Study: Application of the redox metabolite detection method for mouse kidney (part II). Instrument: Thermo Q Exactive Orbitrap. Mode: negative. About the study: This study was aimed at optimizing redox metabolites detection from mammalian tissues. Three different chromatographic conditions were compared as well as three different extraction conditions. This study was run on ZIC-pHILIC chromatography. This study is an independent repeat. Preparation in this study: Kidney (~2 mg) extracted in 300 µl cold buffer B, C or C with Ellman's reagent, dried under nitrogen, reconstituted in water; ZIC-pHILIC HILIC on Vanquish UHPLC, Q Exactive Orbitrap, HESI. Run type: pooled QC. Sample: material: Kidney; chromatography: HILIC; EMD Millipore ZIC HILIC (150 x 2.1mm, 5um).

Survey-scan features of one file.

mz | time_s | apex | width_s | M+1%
168.028 | 579 | 1.8e6 | 16 | 7
174.041 | 579 | 1.6e6 | 12 | 6
315.081 | 579 | 1.4e6 | 10 | 10
145.014 | 579 | 1.0e6 | 18 | -
90.971 | 579 | 5.6e5 | 12 | -
337.063 | 579 | 5.4e5 | 10 | -
146.046 | 580 | 4.3e7 | 15 | 6
129.019 | 582 | 1.8e6 | 13 | -
307.115 | 582 | 5.6e5 | 13 | 13
74.025 | 582 | 4.8e5 | 16 | -
383.084 | 583 | 5.4e5 | 10 | -
143.108 | 585 | 6.4e5 | 19 | -
301.066 | 585 | 4.7e5 | 9 | 12
214.049 | 586 | 1.2e7 | 15 | 5
96.970 | 586 | 9.9e5 | 7 | -
94.981 | 588 | 7.3e6 | 24 | -
236.031 | 588 | 4.7e5 | 15 | -
503.055 | 589 | 2.0e6 | 13 | 22
153.997 | 589 | 1.1e6 | 15 | 6
558.066 | 589 | 1.1e6 | 13 | 19
304.061 | 589 | 9.7e5 | 13 | 13
84.009 | 589 | 6.4e5 | 27 | -
381.543 | 589 | 6.2e5 | 13 | 29
90.971 | 589 | 5.8e5 | 13 | -
481.541 | 589 | 4.5e5 | 12 | -
132.030 | 591 | 1.9e7 | 15 | 4
244.059 | 591 | 1.9e6 | 12 | 8
182.059 | 591 | 1.2e6 | 13 | 5
287.050 | 591 | 4.7e5 | 9 | 11
96.970 | 592 | 1.4e6 | 9 | -
481.040 | 592 | 1.2e6 | 13 | 14
143.108 | 592 | 6.7e5 | 9 | -
154.012 | 592 | 5.8e5 | 17 | 6
171.006 | 597 | 7.2e6 | 15 | 4
87.009 | 597 | 1.3e6 | 12 | -
111.009 | 597 | 6.3e5 | 12 | -
363.034 | 598 | 4.4e5 | 12 | 14
229.012 | 600 | 7.6e5 | 11 | -
426.023 | 602 | 2.3e6 | 13 | 11
99.009 | 602 | 5.8e5 | 15 | -
94.981 | 604 | 6.6e6 | 7 | -
117.019 | 604 | 4.7e6 | 14 | 5
191.020 | 606 | 1.2e7 | 33 | 7
147.030 | 606 | 1.1e7 | 31 | 5
129.019 | 606 | 7.0e6 | 34 | -
87.009 | 606 | 2.0e6 | 26 | 4
323.029 | 606 | 1.8e6 | 13 | 10
383.047 | 606 | 7.1e5 | 19 | 13
298.070 | 606 | 4.4e5 | 11 | 13
606.075 | 607 | 1.5e6 | 13 | 22
94.981 | 608 | 6.4e6 | 9 | -
274.104 | 608 | 6.2e5 | 13 | 12
85.030 | 608 | 5.2e5 | 35 | -
401.058 | 608 | 5.0e5 | 16 | -
209.030 | 610 | 1.5e6 | 31 | -
487.100 | 610 | 6.8e5 | 13 | 15
302.534 | 610 | 4.7e5 | 11 | 7
111.009 | 613 | 8.9e5 | 17 | -
165.041 | 613 | 6.0e5 | 43 | -
90.971 | 615 | 5.8e5 | 17 | -
152.981 | 615 | 5.8e5 | 25 | 4
100.986 | 619 | 8.8e5 | 13 | -
239.017 | 623 | 4.5e5 | 14 | -
347.040 | 624 | 3.0e6 | 13 | 10
94.981 | 626 | 6.5e6 | 20 | -
172.958 | 628 | 1.9e6 | 20 | -
140.012 | 632 | 5.6e6 | 9 | -
115.004 | 632 | 6.5e5 | 7 | -
193.035 | 634 | 1.4e6 | 17 | 7
260.125 | 634 | 7.7e5 | 12 | 9
134.018 | 634 | 5.2e5 | 9 | -
121.030 | 634 | 4.4e5 | 275 | -
133.014 | 637 | 1.5e7 | 15 | 5
236.988 | 637 | 4.7e5 | 13 | -
115.004 | 639 | 1.1e6 | 11 | 4
175.025 | 641 | 4.7e6 | 9 | -
96.970 | 641 | 3.6e6 | 24 | -
105.019 | 641 | 7.0e5 | 28 | -
259.022 | 641 | 6.8e5 | 14 | 9
367.052 | 641 | 4.3e5 | 4 | 12
333.060 | 641 | 4.2e5 | 12 | 12
288.120 | 645 | 4.7e5 | 12 | -
84.009 | 647 | 8.0e5 | 82 | 4
207.015 | 650 | 1.3e7 | 17 | 6
277.033 | 650 | 6.2e5 | 19 | -
135.030 | 652 | 4.5e7 | 20 | 5
94.981 | 652 | 6.3e6 | 26 | -
423.023 | 652 | 1.9e6 | 10 | 16
395.064 | 652 | 1.0e6 | 12 | 13
152.986 | 652 | 9.0e5 | 17 | -
228.997 | 652 | 9.0e5 | 19 | -
143.108 | 652 | 6.7e5 | 80 | -
422.027 | 652 | 5.3e5 | 10 | -
289.033 | 652 | 5.1e5 | 11 | 8
201.038 | 652 | 4.8e5 | 20 | -
179.056 | 654 | 1.3e7 | 20 | 7
445.054 | 654 | 6.8e5 | 14 | 13
161.046 | 654 | 4.5e5 | 22 | -
387.118 | 655 | 7.1e5 | 13 | 13
359.120 | 656 | 8.4e5 | 16 | 12
283.030 | 657 | 4.3e5 | 24 | 7
565.049 | 658 | 9.5e5 | 13 | 20
94.981 | 665 | 5.9e6 | 11 | -
356.099 | 669 | 1.7e6 | 13 | 19
362.051 | 671 | 2.9e6 | 14 | -
91.022 | 674 | 5.6e5 | 13 | -
742.072 | 674 | 4.9e5 | 13 | 22
425.081 | 680 | 1.7e6 | 12 | 13
275.088 | 680 | 1.4e6 | 12 | 10
90.971 | 682 | 6.0e5 | 15 | -
143.108 | 682 | 5.6e5 | 9 | -
76.970 | 684 | 4.6e5 | 96 | -
241.060 | 688 | 2.8e6 | 18 | 7
94.981 | 689 | 6.3e6 | 15 | -
143.108 | 689 | 5.4e5 | 7 | -
172.958 | 691 | 3.0e6 | 59 | -
154.947 | 691 | 4.6e5 | 57 | -
309.088 | 691 | 4.2e5 | 12 | 8
143.108 | 698 | 5.8e5 | 20 | -
88.988 | 700 | 9.3e5 | 17 | -
288.950 | 702 | 9.3e5 | 12 | -
210.972 | 702 | 5.1e5 | 15 | -
254.982 | 702 | 4.6e5 | 19 | -
611.147 | 710 | 7.2e5 | 12 | 24
84.009 | 715 | 7.7e5 | 54 | -
96.960 | 715 | 6.7e5 | 17 | -
94.981 | 722 | 5.9e6 | 30 | -
286.919 | 724 | 5.0e5 | 33 | 15
458.903 | 726 | 7.0e5 | 33 | -
197.987 | 728 | 7.4e7 | 26 | 8
153.997 | 728 | 5.5e6 | 24 | 7
106.996 | 728 | 1.5e6 | 17 | 10
90.971 | 728 | 6.9e5 | 52 | -
152.989 | 730 | 1.2e6 | 24 | -
123.999 | 730 | 9.4e5 | 24 | 10
197.977 | 730 | 5.0e5 | 24 | -
219.969 | 730 | 4.3e5 | 22 | 11
122.968 | 732 | 5.3e5 | 61 | -
108.004 | 732 | 5.0e5 | 24 | -
100.986 | 737 | 9.3e5 | 57 | -
143.108 | 739 | 6.2e5 | 33 | -
156.943 | 739 | 5.8e5 | 142 | -
91.022 | 741 | 6.4e5 | 63 | -
91.022 | 748 | 5.6e5 | 22 | -
122.968 | 748 | 4.6e5 | 11 | -
84.009 | 754 | 7.1e5 | 9 | -
90.971 | 761 | 5.8e5 | 20 | -
579.028 | 766 | 8.9e5 | 13 | 17
122.968 | 772 | 4.4e5 | 26 | -
143.108 | 778 | 5.6e5 | 37 | -
90.971 | 787 | 5.7e5 | 11 | -
122.968 | 793 | 4.7e5 | 15 | -
175.025 | 798 | 3.4e6 | 9 | 7
100.986 | 798 | 9.4e5 | 39 | -
143.108 | 800 | 5.3e5 | 11 | -
94.981 | 804 | 5.1e6 | 11 | -
84.009 | 807 | 6.5e5 | 13 | -
91.022 | 807 | 5.5e5 | 57 | -
222.915 | 809 | 4.6e5 | 446 | -
116.929 | 811 | 6.7e5 | 26 | -
100.986 | 817 | 8.2e5 | 9 | -
84.009 | 820 | 6.6e5 | 7 | -
100.986 | 824 | 7.5e5 | 9 | -
94.981 | 826 | 4.9e6 | 17 | -
84.009 | 826 | 7.2e5 | 9 | -
122.968 | 828 | 5.3e5 | 48 | -
116.929 | 835 | 1.4e6 | 11 | -
100.986 | 839 | 8.4e5 | 23 | -
145.098 | 844 | 4.4e5 | 24 | -
94.981 | 845 | 4.9e6 | 33 | -
90.971 | 845 | 6.3e5 | 7 | -
117.929 | 847 | 6.0e5 | 6 | -
143.108 | 848 | 6.6e5 | 12 | -
156.943 | 853 | 5.9e5 | 75 | -
100.986 | 859 | 8.6e5 | 25 | -
195.906 | 874 | 1.3e6 | 208 | -
117.929 | 880 | 1.2e6 | 18 | -
143.108 | 883 | 6.1e5 | 13 | -
91.022 | 884 | 6.1e5 | 10 | -
194.906 | 886 | 8.6e6 | 216 | -
272.883 | 886 | 1.5e6 | 166 | -
173.104 | 886 | 6.4e5 | 24 | -
114.934 | 886 | 5.6e5 | 172 | -
192.911 | 886 | 4.4e5 | 199 | -
94.981 | 887 | 4.5e6 | 84 | -
122.968 | 892 | 5.1e5 | 49 | -
116.929 | 893 | 1.2e7 | 199 | -
84.009 | 893 | 9.0e5 | 24 | -
117.929 | 901 | 1.1e6 | 6 | -
100.986 | 901 | 8.0e5 | 7 | -
143.108 | 901 | 6.2e5 | 22 | -
100.986 | 908 | 8.2e5 | 12 | -
90.971 | 911 | 6.4e5 | 27 | -
84.009 | 913 | 8.7e5 | 13 | -
143.108 | 919 | 5.8e5 | 12 | -
100.986 | 920 | 8.1e5 | 10 | -
117.929 | 925 | 1.2e6 | 16 | -
90.971 | 926 | 6.6e5 | 22 | -
122.968 | 928 | 5.3e5 | 36 | -
121.029 | 934 | 4.3e5 | 213 | -
91.022 | 938 | 6.5e5 | 82 | -
117.929 | 941 | 1.0e6 | 12 | -
100.986 | 946 | 7.8e5 | 12 | -
100.986 | 953 | 8.1e5 | 4 | -
117.929 | 958 | 1.0e6 | 7 | -
100.986 | 959 | 7.9e5 | 12 | -
94.981 | 964 | 4.0e6 | 30 | -
84.009 | 964 | 7.1e5 | 13 | -
117.929 | 965 | 8.7e5 | 7 | -
122.968 | 965 | 5.3e5 | 13 | -
94.993 | 966 | 4.7e5 | 52 | -
143.108 | 977 | 6.1e5 | 15 | -
90.971 | 981 | 5.8e5 | 9 | -
94.993 | 983 | 5.1e5 | 21 | -
143.108 | 987 | 5.2e5 | 7 | -
100.986 | 993 | 8.0e5 | 15 | -
117.929 | 995 | 8.2e5 | 22 | -
84.009 | 999 | 7.5e5 | 19 | -
90.971 | 999 | 5.7e5 | 6 | -
91.022 | 1004 | 6.3e5 | 25 | -
100.986 | 1007 | 7.1e5 | 9 | -
143.108 | 1007 | 5.8e5 | 25 | -
84.009 | 1013 | 8.1e5 | 6 | -
122.968 | 1013 | 4.9e5 | 81 | -
100.986 | 1016 | 7.6e5 | 7 | -
100.986 | 1023 | 7.7e5 | 6 | -
94.981 | 1025 | 4.0e6 | 27 | -
117.929 | 1025 | 8.1e5 | 15 | -
94.993 | 1025 | 6.2e5 | 37 | -
84.009 | 1029 | 9.8e5 | 9 | -
100.986 | 1029 | 8.7e5 | 7 | -
90.971 | 1029 | 6.0e5 | 30 | -
156.943 | 1031 | 5.4e5 | 48 | -
117.929 | 1034 | 6.6e5 | 4 | -
172.958 | 1035 | 7.3e5 | 121 | -
91.022 | 1037 | 6.3e5 | 15 | -
84.009 | 1038 | 6.6e5 | 13 | -
328.925 | 1041 | 5.0e5 | 220 | -
143.108 | 1043 | 5.8e5 | 21 | -
94.981 | 1046 | 3.7e6 | 99 | -
84.009 | 1047 | 6.9e5 | 19 | -
91.022 | 1050 | 6.0e5 | 12 | -
94.993 | 1053 | 7.3e5 | 10 | -
91.022 | 1059 | 5.6e5 | 10 | -
100.986 | 1065 | 8.0e5 | 9 | -
94.993 | 1067 | 7.3e5 | 9 | -
117.929 | 1067 | 5.2e5 | 6 | -
90.971 | 1068 | 5.5e5 | 7 | -
91.022 | 1071 | 6.0e5 | 10 | -
94.993 | 1077 | 7.4e5 | 7 | -
90.971 | 1077 | 5.4e5 | 6 | -
117.929 | 1079 | 5.6e5 | 7 | -
90.971 | 1083 | 5.5e5 | 6 | -
94.993 | 1085 | 7.3e5 | 10 | -
84.009 | 1086 | 8.5e5 | 6 | -
250.948 | 1089 | 5.0e5 | 197 | -
100.986 | 1091 | 8.3e5 | 6 | -
117.929 | 1092 | 5.3e5 | 39 | -
122.968 | 1097 | 4.8e5 | 45 | -
143.108 | 1098 | 6.0e5 | 36 | -
91.022 | 1098 | 6.0e5 | 16 | -
90.971 | 1103 | 5.1e5 | 6 | -
94.993 | 1106 | 8.0e5 | 13 | -
94.993 | 1112 | 8.4e5 | 7 | -
100.986 | 1115 | 9.3e5 | 10 | -
91.022 | 1115 | 6.4e5 | 21 | -
84.009 | 1115 | 5.5e5 | 4 | -
143.108 | 1115 | 5.3e5 | 9 | -
116.929 | 1118 | 3.9e6 | 27 | -
84.009 | 1119 | 6.9e5 | 10 | 5
143.108 | 1125 | 5.7e5 | 10 | -
91.022 | 1128 | 5.6e5 | 9 | -
94.993 | 1133 | 8.7e5 | 9 | -
84.009 | 1136 | 6.5e5 | 12 | -
91.022 | 1136 | 6.2e5 | 10 | -
94.993 | 1137 | 8.8e5 | 9 | -
94.993 | 1146 | 8.1e5 | 6 | -
90.971 | 1146 | 4.7e5 | 6 | -
143.108 | 1148 | 5.3e5 | 12 | -
91.022 | 1152 | 5.9e5 | 10 | -
90.971 | 1154 | 4.5e5 | 63 | -
94.981 | 1155 | 3.4e6 | 22 | -
140.978 | 1157 | 4.8e5 | 13 | -
100.986 | 1158 | 2.3e6 | 28 | -
84.009 | 1160 | 7.6e5 | 12 | -
140.978 | 1170 | 8.8e5 | 13 | -
94.981 | 1173 | 3.3e6 | 63 | -
91.022 | 1173 | 6.8e5 | 43 | -
157.123 | 1173 | 6.6e5 | 181 | -
100.986 | 1176 | 4.8e6 | 18 | -
228.932 | 1179 | 2.5e6 | 46 | -
188.939 | 1179 | 2.2e6 | 51 | -
294.904 | 1179 | 1.4e6 | 42 | -
334.896 | 1180 | 1.7e6 | 42 | -
206.950 | 1181 | 9.3e5 | 52 | -
612.799 | 1181 | 6.0e5 | 30 | -
268.924 | 1181 | 4.6e5 | 45 | -
367.882 | 1184 | 7.7e5 | 29 | -
347.886 | 1185 | 7.8e5 | 30 | -
120.972 | 1185 | 4.2e5 | 63 | -
122.968 | 1187 | 2.5e6 | 43 | -
94.993 | 1187 | 7.8e5 | 4 | -
162.960 | 1187 | 7.4e5 | 49 | -
506.832 | 1187 | 5.2e5 | 36 | -
184.968 | 1187 | 4.9e5 | 43 | -
440.861 | 1188 | 8.4e5 | 36 | 6
100.986 | 1188 | 5.3e6 | 27 | 1
400.868 | 1188 | 2.2e6 | 36 | -
140.978 | 1188 | 1.1e6 | 18 | -
144.975 | 1188 | 8.8e5 | 42 | -
143.108 | 1188 | 5.4e5 | 7 | -
312.914 | 1188 | 4.9e5 | 42 | -
94.993 | 1200 | 8.9e5 | 11 | -
84.009 | 1200 | 6.9e5 | 6 | -
140.978 | 1202 | 7.4e5 | 12 | -
350.870 | 1205 | 4.5e5 | 15 | 5
244.906 | 1206 | 6.8e5 | 20 | 3
143.108 | 1208 | 5.8e5 | 8 | -
310.878 | 1208 | 5.2e5 | 16 | -
91.022 | 1211 | 6.3e5 | 18 | 3
138.942 | 1212 | 6.8e5 | 5 | -
72.970 | 1212 | 5.7e5 | 9 | -
143.108 | 1214 | 5.5e5 | 6 | -
91.022 | 1220 | 6.1e5 | 10 | 6
116.929 | 1221 | 1.0e6 | 12 | -
72.970 | 1224 | 8.9e5 | 12 | -
100.986 | 1229 | 1.2e6 | 6 | -
84.009 | 1229 | 5.1e5 | 13 | -
94.981 | 1233 | 3.3e6 | 26 | -
116.960 | 1235 | 4.2e6 | 42 | -
91.022 | 1235 | 5.9e5 | 12 | -
160.949 | 1239 | 1.6e6 | 39 | -
100.986 | 1239 | 1.0e6 | 9 | -
236.861 | 1239 | 8.0e5 | 30 | -
276.854 | 1239 | 5.0e5 | 39 | -
154.916 | 1241 | 4.5e5 | 26 | -
91.022 | 1242 | 6.0e5 | 6 | -
143.108 | 1242 | 5.7e5 | 25 | -
84.009 | 1247 | 5.4e5 | 9 | -
100.986 | 1251 | 9.4e5 | 8 | -
